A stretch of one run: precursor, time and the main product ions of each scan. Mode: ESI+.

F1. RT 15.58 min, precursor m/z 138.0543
# Peak m/z	int
91.048	100
120.039	68
91.916	12
118.059	11
92.109	9

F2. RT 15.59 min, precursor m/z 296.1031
# Peak m/z	int
296.105	100
123.065	22
122.053	16
105.062	13
277.095	9
278.109	8
119.079	7
107.080	7
130.055	6
277.203	6
95.080	6
109.069	6
150.068	6
129.067	5
117.050	4
124.078	4
238.217	4
263.230	4
118.075	4
144.108	4
180.106	4
94.037	4
93.066	4
96.980	4
97.071	4
121.087	3
281.163	3
91.031	3
115.057	3
261.233	3
267.108	3
280.236	3
96.081	3
89.051	3
189.139	3
150.933	3

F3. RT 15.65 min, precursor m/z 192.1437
# Peak m/z	int
119.045	100
91.047	38
120.048	11
100.075	6
105.064	4
92.050	4

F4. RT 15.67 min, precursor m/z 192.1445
# Peak m/z	int
119.048	100
91.046	52
100.066	13
105.070	9
118.060	9
92.050	5
120.049	5

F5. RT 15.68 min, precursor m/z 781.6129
# Peak m/z	int
374.305	100
356.294	77
375.308	34
357.299	24
339.269	18
392.313	15
781.601	12
321.258	9
390.298	6
391.301	6
340.272	5
338.263	4

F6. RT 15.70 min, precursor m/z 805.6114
# Peak m/z	int
415.299	100
414.293	98
417.160	86
418.163	75
419.222	68
400.264	48
779.586	34
431.327	33
399.205	31
416.168	28
356.265	28
364.220	24
458.245	20
420.223	19
424.312	18
299.125	18
344.064	17
397.164	17
415.151	17
551.507	16
357.279	16
386.275	16
329.173	16
280.183	15
292.226	15
293.069	15
372.294	15
297.134	15
351.249	15
354.266	15
412.275	15
383.211	14
402.231	14
322.082	14
349.186	14
390.318	14

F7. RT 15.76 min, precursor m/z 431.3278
# Peak m/z	int
372.289	100
355.268	64
337.254	53
354.277	39
390.300	31
373.293	21
356.267	13
338.254	12
413.320	11
119.082	8
319.238	7
391.298	7
396.297	7
105.066	7
339.264	6
107.084	5
414.308	5
431.332	5
109.093	5
374.295	4
100.067	4

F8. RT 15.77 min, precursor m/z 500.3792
# Peak m/z	int
483.369	100
117.082	63
469.178	47
266.084	30
498.181	30
337.239	29
291.220	28
294.095	28
355.255	28
484.245	25
425.295	24
276.130	24
387.122	24
363.129	23
372.297	23
481.197	22
111.056	21
498.335	21
330.089	20
316.096	20
362.164	20
346.095	19
447.236	19
484.342	19
297.114	19
456.342	19
309.214	19
348.122	19
403.291	18
305.079	18
275.137	18
374.084	17
325.181	17
481.344	17
110.066	17
341.188	17

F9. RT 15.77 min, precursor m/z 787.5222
# Peak m/z	int
398.236	100
399.231	50
401.226	17
257.217	12
398.107	10
400.217	10
381.191	6
383.147	5
354.154	5
339.109	5
258.203	5
353.141	5
471.294	5
305.082	5
277.086	5
771.243	4
417.172	4

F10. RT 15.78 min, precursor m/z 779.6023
# Peak m/z	int
390.298	100
779.599	83
356.286	76
374.306	67
337.249	55
355.266	43
372.287	36
392.202	25
391.291	24
354.295	21
392.294	21
431.319	19
319.255	16
373.286	15
339.266	15
375.297	14
391.159	13
338.251	12
393.114	11
295.225	10
109.095	9
357.295	9
389.261	8
385.287	8
398.231	7
421.109	7
373.120	6
413.331	6
444.260	6
277.125	6
388.137	6
296.122	6
293.246	6
393.292	6
419.229	6
333.110	6

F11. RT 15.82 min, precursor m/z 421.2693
# Peak m/z	int
132.042	100
331.170	68
403.255	42
371.256	37
385.257	36
353.234	36
332.169	34
150.057	21
401.227	20
405.114	19
261.122	18
333.166	18
421.270	18
368.232	16
383.239	14
384.212	13
404.262	13
104.043	12
402.265	11
265.079	11
105.031	11
138.062	10
254.204	10
111.092	8
287.111	8
366.223	8
109.100	8
367.211	8
134.055	7
272.132	7
133.052	7
106.078	7
115.074	6
151.053	6
309.139	6
402.145	6

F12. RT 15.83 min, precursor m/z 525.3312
# Peak m/z	int
525.332	100
489.304	14
372.281	11
508.317	11
490.325	10
370.271	9
507.311	8
353.250	7
120.037	7
523.254	6
390.302	6
371.262	5
471.295	4
301.209	4
354.275	3
509.213	3
271.165	3
506.229	3
365.116	3
320.121	3
106.068	3
491.276	3
105.067	2
355.276	2
472.290	2
508.156	2
358.181	2
431.309	2
411.291	2
91.051	2
276.043	2
406.285	2
302.210	2
411.174	2
328.113	2
473.332	2

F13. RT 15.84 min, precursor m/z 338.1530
# Peak m/z	int
338.148	100
319.073	79
321.116	70
303.103	37
322.113	29
105.069	19
273.068	16
336.192	15
304.118	15
301.218	15
120.032	13
320.081	13
113.055	11
130.071	10
321.230	10
303.240	10
275.086	10
91.055	9
132.044	9
285.118	8
279.136	8
106.038	8
318.156	8
131.076	8
263.107	8
277.088	7
277.254	7
103.050	7
104.042	7
127.043	7
133.038	7
301.091	6
121.098	6
145.058	6
156.073	6
293.141	6

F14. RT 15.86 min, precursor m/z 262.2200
# Peak m/z	int
109.046	100
122.057	78
91.047	30
117.052	24
104.058	20
107.044	15
93.046	12
114.107	12
97.088	11
142.057	11
137.124	10
150.077	10
103.051	9
217.125	9
174.049	9
126.084	8
115.047	8
164.115	7
260.167	7
110.060	7
114.034	7
178.143	7
98.056	6
111.102	6
105.059	6
161.057	6
108.041	5
116.099	5
118.972	5
100.073	4

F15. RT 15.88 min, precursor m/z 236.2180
# Peak m/z	int
96.074	100
124.070	94
112.073	64
91.050	42
93.059	33
105.065	31
110.055	25
95.080	24
98.055	23
94.058	20
100.066	20
125.080	14
97.084	12
123.115	12
109.092	11
107.081	10
106.066	10
117.068	9
119.060	8
151.115	8
121.095	7
131.085	7
111.053	7
120.073	6
163.111	6
137.069	6
103.048	5
152.144	5
122.045	4
177.152	4
104.054	4
134.057	4
137.134	4

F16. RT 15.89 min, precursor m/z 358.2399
# Peak m/z	int
341.224	100
342.203	70
296.261	67
324.194	24
343.207	21
325.180	21
297.256	17
313.209	16
105.026	15
314.209	13
340.217	12
322.183	11
315.176	10
278.245	10
295.207	10
118.068	9
268.094	9
147.079	9
107.068	8
340.147	8
265.152	8
277.208	8
272.131	8
290.258	7
344.199	7
322.264	7
91.042	6
356.118	6
304.142	6
328.172	6
276.112	6
299.206	6
142.055	6
134.055	5
124.082	5
283.238	5

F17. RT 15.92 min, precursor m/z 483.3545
# Peak m/z	int
345.119	100
105.067	76
347.147	65
285.113	49
348.108	45
481.197	43
327.114	43
346.114	41
351.092	37
349.112	36
130.052	34
117.089	32
464.247	32
330.159	31
419.259	30
272.084	30
317.113	28
465.198	28
362.057	27
308.131	27
429.302	27
278.108	26
394.258	26
369.131	26
176.897	25
291.070	24
433.072	24
274.105	23
92.045	23
431.342	23
467.192	22
318.090	21
328.094	21
273.110	21
325.114	21
449.195	21

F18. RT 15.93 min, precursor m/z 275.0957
# Peak m/z	int
273.083	100
91.047	39
105.074	36
107.081	32
119.048	31
95.010	28
207.030	27
120.051	26
139.044	26
164.013	26
260.099	26
99.034	25
114.115	25
145.073	24
247.107	24
251.093	23
150.050	23
256.121	23
118.039	22
135.005	21
258.066	21
192.060	19
131.092	19
273.198	18
260.168	18
97.015	16
102.876	12
259.001	12
93.036	9
252.163	9
262.117	9
272.763	9
91.885	8
262.239	6

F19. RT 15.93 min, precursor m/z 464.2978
# Peak m/z	int
464.295	100
348.205	12
446.284	11
445.283	9
354.275	7
447.155	7
462.311	7
448.240	6
429.270	6
407.179	5
317.093	5
105.067	5
300.105	5
370.168	5
301.188	5
349.105	5
291.172	4
428.283	4
118.055	4
427.232	4
462.150	4
95.080	4
292.236	4
280.165	4
331.218	4
303.156	4
321.099	4
447.261	4
322.195	4
380.146	4
432.277	4
443.112	4
448.356	3
284.181	3
297.098	3
399.193	3

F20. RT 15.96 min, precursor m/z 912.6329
# Peak m/z	int
524.341	100
525.356	68
298.210	31
375.256	29
374.250	24
376.250	23
299.206	21
488.291	21
445.261	19
532.318	16
617.394	16
411.098	16
559.352	16
558.381	16
312.338	15
541.209	14
506.327	14
672.084	14
261.149	13
373.144	13
383.327	13
417.269	13
418.273	13
394.279	13
332.213	13
422.201	13
507.312	13
688.428	13
271.173	12
481.237	12
693.248	12
386.127	12
426.189	12
288.174	12
330.383	12
384.250	12

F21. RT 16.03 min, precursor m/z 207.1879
# Peak m/z	int
105.068	100
103.051	22
122.094	12
106.068	10
91.047	6
95.069	5

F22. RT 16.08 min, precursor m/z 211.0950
# Peak m/z	int
115.051	100
140.046	14
169.073	13
116.053	9
139.050	9
142.063	7
98.050	6
89.030	5
105.073	5
97.000	4

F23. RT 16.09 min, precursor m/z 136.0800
# Peak m/z	int
91.049	100
92.046	49
120.042	28
136.082	18
92.106	11
90.973	8

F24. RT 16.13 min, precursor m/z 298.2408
# Peak m/z	int
105.068	100
95.080	95
91.050	65
280.222	48
107.084	40
263.199	35
109.099	35
280.142	32
93.063	32
119.083	26
121.098	24
100.071	18
117.060	15
106.072	15
123.084	15
111.077	14
281.209	13
120.083	13
104.050	11
130.075	10
97.088	10
262.210	9
103.047	9
161.131	9
113.096	7
145.124	7
133.094	7
168.138	7
245.184	6
254.259	6
95.011	6
147.114	6
114.097	6
135.115	6
131.094	6
225.152	6

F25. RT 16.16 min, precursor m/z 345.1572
# Peak m/z	int
291.198	100
326.153	47
308.119	43
293.208	35
273.186	34
285.073	31
299.232	31
310.186	31
280.228	31
327.255	31
109.095	28
308.211	28
96.054	27
292.196	27
113.094	27
274.157	26
279.105	26
328.199	25
281.215	24
316.163	23
329.171	23
136.046	23
94.025	22
98.100	22
105.092	22
286.120	22
338.255	22
330.179	22
343.117	21
103.047	21
264.211	21
95.080	20
110.108	20
330.084	20
147.109	20
98.974	19

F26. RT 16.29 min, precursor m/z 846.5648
# Peak m/z	int
398.229	100
399.231	67
400.237	14
380.218	8
257.210	6
449.338	6
381.227	5

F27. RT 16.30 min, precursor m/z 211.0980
# Peak m/z	int
115.052	100
140.049	30
116.053	13
169.077	12
141.054	8
142.062	7
211.095	7
168.070	6
139.053	6
167.062	4

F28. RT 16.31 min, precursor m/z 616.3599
# Peak m/z	int
275.221	100
257.208	38
276.224	16
109.099	13
258.212	10
95.081	6

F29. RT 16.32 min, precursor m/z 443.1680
# Peak m/z	int
307.114	100
308.119	12
309.108	6
106.999	5
399.175	4

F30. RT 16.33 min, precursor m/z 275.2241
# Peak m/z	int
105.065	100
103.051	41
109.092	38
111.076	29
117.059	29
121.035	28
145.099	27
158.152	25
96.047	23
97.093	21
106.060	20
120.037	20
262.125	19
273.067	19
91.042	18
102.075	18
256.088	16
111.007	12
258.035	9
111.937	9
131.977	5

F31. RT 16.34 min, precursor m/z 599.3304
# Peak m/z	int
275.219	100
257.209	89
109.102	31
258.205	30
276.224	25
277.100	25
584.339	24
356.294	22
95.075	21
319.205	20
461.218	20
357.294	19
535.187	19
581.293	18
372.227	18
445.210	18
361.085	17
597.376	17
265.097	17
401.350	17
320.149	16
357.147	16
378.174	15
463.173	15
390.116	14
578.310	14
485.332	13
562.219	13
359.083	13
447.271	13
305.158	13
312.135	13
462.206	13
337.306	13
352.056	13
382.325	13

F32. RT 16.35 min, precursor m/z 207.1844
# Peak m/z	int
105.066	100
115.053	30
103.052	22
107.078	19
91.050	18
95.079	15
106.071	11
117.059	8
119.073	7
93.060	6
122.089	5

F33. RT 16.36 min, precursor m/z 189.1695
# Peak m/z	int
105.067	100
91.050	54
116.058	45
104.058	35
95.085	33
115.043	32
93.061	30
107.080	28
103.053	20
147.107	20
133.095	16
170.120	15
119.086	15
109.095	12
139.046	12
117.064	11
121.074	7
105.003	4

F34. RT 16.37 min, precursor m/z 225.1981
# Peak m/z	int
95.079	100
109.098	69
105.066	62
107.082	46
119.082	36
91.050	27
93.066	16
97.096	15
133.103	14
147.119	13
123.084	11
117.072	9
115.066	8
110.103	7
92.051	7
121.102	7
137.092	6
108.095	6
111.105	6
96.086	4
151.115	4

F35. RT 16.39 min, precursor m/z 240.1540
# Peak m/z	int
105.067	100
103.052	20
91.048	13
122.094	11
106.072	9

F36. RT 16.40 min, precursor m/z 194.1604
# Peak m/z	int
109.049	100
104.045	48
122.057	32
91.037	29
92.045	13
120.074	12
106.064	12
94.056	10
105.059	8
93.052	5
119.055	4

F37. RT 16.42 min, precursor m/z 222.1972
# Peak m/z	int
96.075	100
124.069	32
98.051	10
112.081	8
97.080	8
95.077	8
105.068	8
93.062	7
94.056	6
138.089	6
152.097	6
107.103	5
110.088	5
125.076	5
121.110	4
106.058	4

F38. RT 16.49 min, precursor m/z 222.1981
# Peak m/z	int
96.075	100
124.067	39
117.060	32
104.055	31
98.048	28
105.087	25
92.062	24
121.068	24
150.049	21
101.092	20
112.072	20
97.079	18
91.045	17
122.048	17
130.059	17
123.096	16
109.094	16
93.060	11
166.173	6

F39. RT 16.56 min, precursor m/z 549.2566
# Peak m/z	int
120.042	100
355.267	60
356.265	57
373.275	41
138.051	29
121.048	28
273.132	17
374.279	15
547.335	15
375.280	14
396.258	13
345.153	12
92.048	12
377.171	11
309.169	11
359.181	10
546.400	10
486.206	10
105.058	10
274.128	10
412.216	10
312.140	9
139.049	9
271.185	8
431.270	8
285.211	8
285.137	7
355.425	7
348.147	7
433.157	7
301.221	7
337.134	7
357.266	7
101.056	7
107.078	7
529.277	7

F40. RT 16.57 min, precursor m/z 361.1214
# Peak m/z	int
361.121	100
120.043	26
359.212	5
168.078	4
317.119	3
344.183	3
342.210	3
92.040	2
271.066	2
343.097	2
109.122	2
325.250	2
138.126	2
224.073	2
94.064	2
130.063	2
155.114	2
215.048	2
143.079	1
318.126	1
276.010	1
119.082	1
242.088	1
117.053	1
93.044	1
296.052	1
315.088	1
133.090	1
169.113	1
285.101	1
102.046	1
317.257	1
214.148	1
247.188	1
291.080	1
341.235	1

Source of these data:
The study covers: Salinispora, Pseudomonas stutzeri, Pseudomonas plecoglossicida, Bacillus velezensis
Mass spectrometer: micrOTOF-Q II
Study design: Marine bacterial isolates were grown in A1 liquid medium and extracted with ethyl acetate for molecular networking. The runs cover different isolates plus a medium control.
Preparation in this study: Cultivation in A1 liquid medium, ethyl acetate extraction, LC-MS on micrOTOF-Q II.
Material: culture extract
Medium: A1 liquid medium
Extract: ethyl acetate
Project: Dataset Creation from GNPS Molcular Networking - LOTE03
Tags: Marine, Bacteria
Accession: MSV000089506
